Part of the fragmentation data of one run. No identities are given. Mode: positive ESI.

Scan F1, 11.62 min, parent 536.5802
536.578:999 284.293:33 282.279:30 534.595:26 336.801:25 381.805:24 282.315:21

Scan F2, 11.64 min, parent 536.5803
536.579:999 284.296:59 282.279:34 270.314:29 115.965:27

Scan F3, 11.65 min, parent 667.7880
667.788:999 447.294:49 651.772:45 505.338:39 475.297:39 438.297:37 467.303:35 563.384:35 651.430:33 417.249:32

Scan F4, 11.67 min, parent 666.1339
409.273:999 389.251:844 438.290:820 423.270:803 651.774:708 467.303:696 505.340:654 651.436:624 652.092:595 157.123:553

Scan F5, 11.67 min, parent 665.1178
475.288:999 505.339:948 438.289:898 621.419:751 389.247:739 496.337:711 467.316:677 423.265:626 663.437:576 651.769:502

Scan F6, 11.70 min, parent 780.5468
146.982:999 184.074:845 780.552:617 721.480:582 723.498:414 599.502:378 597.488:376 575.504:280 722.489:214 577.519:187

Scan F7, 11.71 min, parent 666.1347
467.308:999 438.289:955 510.326:948 533.334:933 359.202:919 591.377:868 447.294:787 389.252:751 438.800:737 157.122:707

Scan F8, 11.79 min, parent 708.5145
663.453:999 607.392:946 551.330:885 495.267:687 664.458:618 608.397:374 552.331:341 496.269:196 665.467:91 609.401:80

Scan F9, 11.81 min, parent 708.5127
607.393:999 663.454:945 551.330:868 495.267:615 608.396:449 664.459:417 552.334:358 496.271:224 439.207:123 665.459:93

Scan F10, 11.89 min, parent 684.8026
417.243:999 475.287:885 670.787:885 452.275:755 671.456:747 438.290:699 682.150:658

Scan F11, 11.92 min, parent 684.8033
591.368:999 671.451:931 452.274:870 175.136:825 649.409:749 87.045:726 394.252:704 510.317:696 186.123:681 481.304:681

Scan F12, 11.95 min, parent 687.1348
687.133:999 685.440:209 496.331:44 409.267:39 389.255:33 438.797:32 525.348:32 438.291:31 671.452:26

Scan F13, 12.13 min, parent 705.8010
705.800:999 475.292:82 690.460:68 690.803:63 394.241:60 690.145:49 417.247:43

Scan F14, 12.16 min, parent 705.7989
705.800:999 475.298:62 452.284:57 649.414:57 690.457:55

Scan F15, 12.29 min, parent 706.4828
706.485:999 438.290:74 704.500:34 447.297:33 563.385:31 496.839:26 342.221:25 389.244:25

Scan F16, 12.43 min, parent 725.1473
725.151:999 709.465:83 481.304:71 710.143:63 568.375:52 685.432:46 686.451:43

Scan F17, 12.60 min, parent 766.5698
184.074:999 164.008:119 766.578:103 185.075:83 723.499:46 603.533:41 625.505:37 120.967:36 146.979:32 764.472:31

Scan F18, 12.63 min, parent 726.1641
726.165:999 685.438:84 467.311:59 313.199:58 563.369:58

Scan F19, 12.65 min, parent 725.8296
725.829:999 438.287:51 467.305:37 679.474:37 380.248:35

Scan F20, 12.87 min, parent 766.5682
184.073:999 766.571:177 625.519:119 164.008:114 120.967:72 723.505:72 185.077:68 626.523:60 763.844:37 603.535:36

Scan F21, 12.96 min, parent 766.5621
184.074:999 766.568:171 164.009:147 185.076:126 603.540:109 625.519:93 763.517:74 763.834:67 764.178:59 723.506:49

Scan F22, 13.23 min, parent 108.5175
57.937:999 99.947:839 88.004:550 97.010:492 106.015:429

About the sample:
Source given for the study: food metagenome
Mass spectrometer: maXis
Method: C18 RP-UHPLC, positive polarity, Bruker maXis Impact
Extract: ethanol
Project: GFOP - Food - Plate5 meat
Accession: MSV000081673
